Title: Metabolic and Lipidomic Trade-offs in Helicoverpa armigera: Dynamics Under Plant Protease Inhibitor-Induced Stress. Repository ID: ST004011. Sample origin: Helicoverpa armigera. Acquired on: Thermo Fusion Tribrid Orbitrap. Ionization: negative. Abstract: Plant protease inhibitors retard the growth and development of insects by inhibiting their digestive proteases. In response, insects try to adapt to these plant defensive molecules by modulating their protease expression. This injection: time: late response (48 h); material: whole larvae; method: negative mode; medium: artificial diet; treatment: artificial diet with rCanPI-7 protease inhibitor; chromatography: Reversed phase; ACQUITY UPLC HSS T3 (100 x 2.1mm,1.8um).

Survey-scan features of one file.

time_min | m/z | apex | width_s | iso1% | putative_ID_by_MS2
1.40 | 390.240 | 2.4e5 | 12 | 26 |
1.40 | 349.215 | 2.4e5 | 14 | 24 |
1.43 | 381.226 | 6.4e5 | 14 | 21 | C19H34NaO6-
1.43 | 505.258 | 5.9e5 | 12 | 22 | LPG 18:3, C24H43O9P [M-H]-
1.43 | 449.214 | 1.7e5 | 12 | 21 |
1.48 | 569.274 | 2.4e5 | 14 | 31 | LPI 16:1, C25H47O12P [M-H]-
1.48 | 341.245 | 1.5e5 | 12 | 20 | C18H33N2O4-
1.48 | 391.262 | 1.1e5 | 12 | 20 |
1.51 | 415.271 | 4.1e5 | 11 | 22 |
1.51 | 431.265 | 4.0e5 | 12 | 26 |
1.51 | 413.255 | 1.3e5 | 11 | 27 |
1.54 | 293.213 | 4.0e5 | 14 | 19 | C18H29O3-
1.54 | 536.300 | 3.7e5 | 9 | 25 |
1.54 | 494.253 | 3.6e5 | 11 | 24 | C22H41NO9P-
1.54 | 582.342 | 1.5e5 | 9 | 32 |
1.54 | 448.248 | 1.2e5 | 11 | 24 | LPE 16:2, C21H40NO7P [M-H]-
1.57 | 663.278 | 4.0e5 | 11 | 31 |
1.57 | 309.175 | 1.6e5 | 11 | 14 |
1.57 | 731.265 | 1.3e5 | 9 | 34 |
1.63 | 425.303 | 1.5e6 | 14 | 27 | C23H41N2O5-
1.63 | 379.261 | 2.7e5 | 14 | 21 | C21H35N2O4-
1.63 | 595.270 | 1.4e5 | 11 | - |
1.63 | 595.264 | 1.0e5 | 14 | 31 |
1.66 | 595.291 | 1.5e7 | 18 | 29 |
1.66 | 477.281 | 3.5e5 | 11 | 15 |
1.66 | 586.317 | 3.1e5 | 12 | 28 | LPC 20:5, C28H48NO7P [M+HCOO]-
1.66 | 1116.568 | 1.1e5 | 14 | 61 |
1.69 | 311.170 | 1.4e6 | 16 | 18 | C17H27O3S-
1.69 | 1112.609 | 1.0e5 | 9 | 70 |
1.72 | 474.265 | 3.4e7 | 16 | 25 |
1.72 | 520.270 | 1.7e7 | 20 | 26 | C24H43NO9P-
1.72 | 562.318 | 1.5e7 | 12 | 30 |
1.72 | 542.251 | 8.2e5 | 25 | 27 |
1.72 | 949.536 | 6.4e5 | 11 | 52 |
1.72 | 991.583 | 6.4e5 | 9 | 49 |
1.72 | 498.264 | 6.0e5 | 14 | 27 | LPE 20:5, C25H42NO7P [M-H]-
1.72 | 995.542 | 5.0e5 | 14 | 49 |
1.72 | 630.304 | 2.6e5 | 20 | 33 | C28H50NNaO11P-
1.72 | 1037.589 | 2.6e5 | 12 | 56 |
1.72 | 1070.563 | 2.3e5 | 12 | 51 |
1.72 | 1041.547 | 1.1e5 | 14 | 47 |
1.72 | 1079.636 | 1.1e5 | 11 | 57 |
1.72 | 558.226 | 1.1e5 | 23 | 25 |
1.75 | 474.257 | 5.4e5 | 18 | - |
1.78 | 790.528 | 3.4e5 | 11 | 43 |
1.81 | 315.255 | 3.3e6 | 13 | 19 | C18H35O4-
1.81 | 405.277 | 1.9e6 | 13 | 25 |
1.81 | 512.301 | 5.7e5 | 13 | 24 |
1.81 | 351.232 | 1.1e5 | 13 | 21 |
1.81 | 424.248 | 1.1e5 | 16 | - |
1.84 | 534.285 | 2.1e5 | 16 | 28 | C23H46NNaO9P-
1.84 | 550.317 | 1.7e5 | 16 | 28 | LPC 17:2, C25H48NO7P [M+HCOO]-
1.84 | 830.534 | 1.3e5 | 11 | 55 |
1.87 | 355.261 | 3.7e6 | 13 | 21 | C19H35N2O4-
1.87 | 507.274 | 3.4e6 | 14 | 27 |
1.87 | 485.070 | 2.4e5 | 14 | 16 |
1.90 | 504.275 | 2.4e5 | 14 | 23 | C24H43NO8P-
1.90 | 610.239 | 2.1e5 | 30 | 27 |
1.96 | 367.261 | 6.0e5 | 14 | 23 |
1.96 | 518.291 | 2.8e5 | 13 | 25 | C25H45NO8P-
1.96 | 433.282 | 1.0e5 | 14 | 25 |
1.99 | 538.316 | 3.5e6 | 14 | 28 |
2.02 | 450.263 | 1.2e6 | 14 | 22 |
2.02 | 293.180 | 2.1e5 | 14 | 14 |
2.02 | 606.304 | 1.7e5 | 14 | 28 |
2.05 | 295.228 | 4.3e6 | 14 | 19 | C18H31O3-
2.05 | 571.289 | 8.7e5 | 16 | 27 | LPI 16:0, C25H49O12P [M-H]-
2.05 | 311.223 | 5.1e5 | 14 | 21 | C18H31O4-
2.05 | 559.313 | 2.4e5 | 14 | 33 |
2.05 | 363.216 | 1.7e5 | 13 | 20 | C19H32NaO5-
2.08 | 293.213 | 1.5e6 | 14 | 20 |
2.08 | 452.279 | 4.7e5 | 14 | 24 | C21H43NO7P-
2.11 | 381.276 | 2.2e6 | 11 | 23 | C21H37N2O4-
2.11 | 325.185 | 1.4e6 | 13 | 19 | C18H29O3S-
2.11 | 449.264 | 1.1e5 | 14 | - |
2.14 | 496.269 | 3.4e5 | 12 | 23 | C22H43NO9P-
2.14 | 433.237 | 3.2e5 | 12 | 24 | C21H38O7P-
2.17 | 447.253 | 3.3e5 | 16 | 24 |
2.26 | 564.304 | 1.0e6 | 7 | 31 |
2.26 | 632.320 | 8.1e5 | 44 | 29 | C28H52NNaO11P-
2.26 | 554.304 | 4.2e5 | 16 | 31 |
2.26 | 564.297 | 3.8e5 | 9 | 32 |
2.26 | 526.316 | 2.6e5 | 21 | 27 |
2.26 | 564.375 | 1.7e5 | 14 | 32 |
2.26 | 564.287 | 1.5e5 | 12 | 34 |
2.26 | 1151.653 | 1.4e5 | 14 | 61 |
2.29 | 564.334 | 1.4e8 | 14 | 30 | C26H50NO7P [M+HCOO]-
2.29 | 995.613 | 9.0e6 | 12 | 55 |
2.29 | 1083.665 | 7.1e6 | 10 | 57 |
2.29 | 597.306 | 2.1e6 | 21 | 31 | LPI 18:1, C27H51O12P [M-H]-
2.29 | 504.311 | 1.1e6 | 14 | 31 | C25H47NO7P-
2.29 | 476.254 | 3.0e5 | 14 | 28 |
2.29 | 565.305 | 2.7e5 | 16 | - |
2.29 | 1063.602 | 1.7e5 | 41 | - |
2.29 | 476.243 | 1.3e5 | 12 | - |
2.29 | 1116.640 | 1.1e5 | 16 | 87 |
2.31 | 476.280 | 1.1e8 | 17 | 25 | C23H44NO7P [M-H]-
2.31 | 953.566 | 3.8e6 | 14 | 49 |
2.31 | 279.233 | 2.7e5 | 16 | 17 |
2.31 | 477.259 | 2.1e5 | 14 | - |
2.31 | 588.307 | 1.3e5 | 14 | 28 |
2.34 | 476.301 | 4.6e5 | 19 | 27 |
2.34 | 560.374 | 1.0e5 | 14 | - |
2.37 | 522.285 | 3.3e6 | 26 | 27 | C24H45NO9P-
2.37 | 476.272 | 2.0e6 | 16 | - |
2.37 | 476.307 | 2.7e5 | 17 | - |
2.37 | 1041.620 | 1.5e5 | 16 | 53 |
2.37 | 473.209 | 1.1e5 | 10 | - |
2.37 | 479.381 | 1.1e5 | 10 | 30 |
2.37 | 1064.606 | 1.0e5 | 37 | - |
2.40 | 369.277 | 2.5e5 | 18 | 25 | C20H37N2O4-
2.40 | 564.363 | 2.1e5 | 28 | - |
2.40 | 999.573 | 1.6e5 | 16 | 46 |
2.40 | 975.550 | 1.1e5 | 35 | 54 |
2.43 | 884.581 | 3.2e6 | 14 | 53 |
2.46 | 407.293 | 2.4e7 | 14 | 25 | C23H40N2O4 [M-H]-
2.46 | 815.594 | 1.8e6 | 9 | 51 |
2.46 | 893.585 | 1.3e6 | 12 | 58 |
2.46 | 926.628 | 1.1e6 | 12 | 52 |
2.46 | 519.321 | 1.3e5 | 16 | 37 |
2.46 | 507.218 | 1.1e5 | 14 | 27 |
2.49 | 485.283 | 5.3e6 | 34 | 33 |
2.49 | 297.244 | 8.4e5 | 32 | 19 | C18H33O3-
2.49 | 443.270 | 2.3e5 | 14 | 22 |
2.49 | 470.290 | 1.6e5 | 14 | 25 |
2.49 | 407.306 | 1.3e5 | 12 | 32 |
2.49 | 407.277 | 1.2e5 | 12 | - |
2.55 | 552.333 | 2.4e5 | 23 | 28 |
2.67 | 509.290 | 8.4e5 | 20 | 25 |
2.73 | 544.267 | 6.3e5 | 42 | 27 |
2.76 | 395.292 | 1.1e5 | 16 | 21 | C22H39N2O4-
2.79 | 339.201 | 3.5e5 | 20 | 22 |
2.82 | 561.331 | 6.2e5 | 12 | 28 |
2.82 | 612.255 | 2.1e5 | 18 | 28 |
2.82 | 700.307 | 1.6e5 | 18 | 35 |
2.85 | 366.265 | 3.0e5 | 14 | 21 |
2.96 | 971.612 | 1.9e5 | 15 | 50 |
2.96 | 1059.665 | 1.5e5 | 12 | 53 |
2.98 | 540.332 | 1.7e7 | 15 | 28 |
2.98 | 452.279 | 1.1e6 | 17 | 24 | LPE 16:0, C21H44NO7P [M-H]-
2.98 | 1035.664 | 2.3e5 | 12 | 57 |
2.98 | 480.310 | 1.5e5 | 15 | 26 |
3.01 | 608.319 | 7.3e5 | 17 | 28 | C26H52NNaO11P-
3.01 | 676.306 | 2.7e5 | 19 | 27 |
3.01 | 530.303 | 1.1e5 | 17 | 27 |
3.01 | 744.294 | 1.1e5 | 19 | 30 |
3.13 | 451.280 | 3.8e5 | 11 | - |
3.13 | 435.252 | 1.5e5 | 18 | 25 | C21H40O7P-
3.13 | 519.267 | 1.4e5 | 11 | - |
3.16 | 383.292 | 6.6e6 | 11 | 24 | C21H39N2O4-
3.25 | 904.643 | 1.7e5 | 12 | 56 |
3.28 | 566.350 | 6.1e7 | 16 | 30 | C26H52NO7P [M+HCOO]-
3.28 | 478.295 | 2.5e7 | 5 | 36 |
3.28 | 1087.698 | 1.8e6 | 12 | 59 |
3.28 | 634.335 | 9.1e5 | 44 | 33 | C28H54NNaO11P-
3.28 | 506.327 | 4.4e5 | 14 | 28 |
3.28 | 556.320 | 2.4e5 | 33 | 30 | C26H52ClNO7P-
3.28 | 1061.682 | 2.1e5 | 14 | 53 |
3.28 | 1155.686 | 1.7e5 | 17 | 74 |
3.28 | 567.321 | 1.4e5 | 14 | 18 |
3.31 | 478.275 | 2.0e5 | 7 | 29 |
3.31 | 973.631 | 1.2e5 | 17 | 51 |
3.31 | 566.316 | 1.2e5 | 19 | 34 |
3.34 | 478.296 | 3.7e7 | 23 | 25 |
3.34 | 999.646 | 1.7e6 | 14 | 53 |
3.34 | 566.324 | 4.5e5 | 19 | 30 |
3.34 | 566.379 | 1.4e5 | 14 | 16 |
3.34 | 862.596 | 1.2e5 | 12 | 44 |
3.37 | 957.599 | 5.1e5 | 16 | 45 |
3.37 | 478.317 | 1.7e5 | 21 | 12 |
3.39 | 478.277 | 2.2e5 | 30 | 20 |
3.45 | 478.281 | 2.5e5 | 19 | 18 |
3.45 | 336.255 | 1.7e5 | 17 | 22 |
3.45 | 1067.633 | 1.7e5 | 32 | 54 |
3.51 | 546.283 | 6.2e5 | 42 | 28 |
3.54 | 888.611 | 2.1e5 | 16 | 51 |
3.57 | 409.308 | 7.2e6 | 18 | 25 | C23H41N2O4-
3.57 | 930.658 | 1.6e5 | 18 | 59 |
3.60 | 477.299 | 1.2e5 | 28 | - |
3.66 | 537.329 | 1.1e5 | 16 | 31 |
3.72 | 592.363 | 5.8e5 | 16 | 35 | LPC 20:2, C28H54NO7P [M+HCOO]-
3.75 | 702.323 | 2.5e5 | 41 | 33 |
3.81 | 368.281 | 1.1e5 | 29 | 24 | C21H38NO4-
3.81 | 395.244 | 1.1e5 | 14 | 22 |
3.84 | 614.270 | 2.2e5 | 41 | 28 |
3.86 | 554.347 | 6.1e5 | 18 | 29 |
3.86 | 770.310 | 1.1e5 | 45 | - |
3.86 | 682.257 | 1.1e5 | 41 | 30 |
3.89 | 269.212 | 3.3e5 | 25 | 17 | C16H29O3-
3.92 | 447.092 | 2.6e5 | 14 | 13 |
4.04 | 563.344 | 6.1e5 | 16 | 31 |
4.13 | 529.281 | 1.2e5 | 23 | 35 |
4.37 | 399.275 | 1.3e6 | 16 | 26 |
4.37 | 485.283 | 1.0e6 | 32 | 30 |
4.37 | 389.247 | 1.0e6 | 16 | 25 |
4.73 | 338.270 | 1.0e5 | 14 | 22 |
4.76 | 621.328 | 6.3e5 | 14 | 35 |
4.76 | 653.406 | 3.7e5 | 14 | 43 |
4.76 | 611.300 | 1.1e5 | 14 | 36 |
4.82 | 568.362 | 1.9e6 | 16 | 30 |
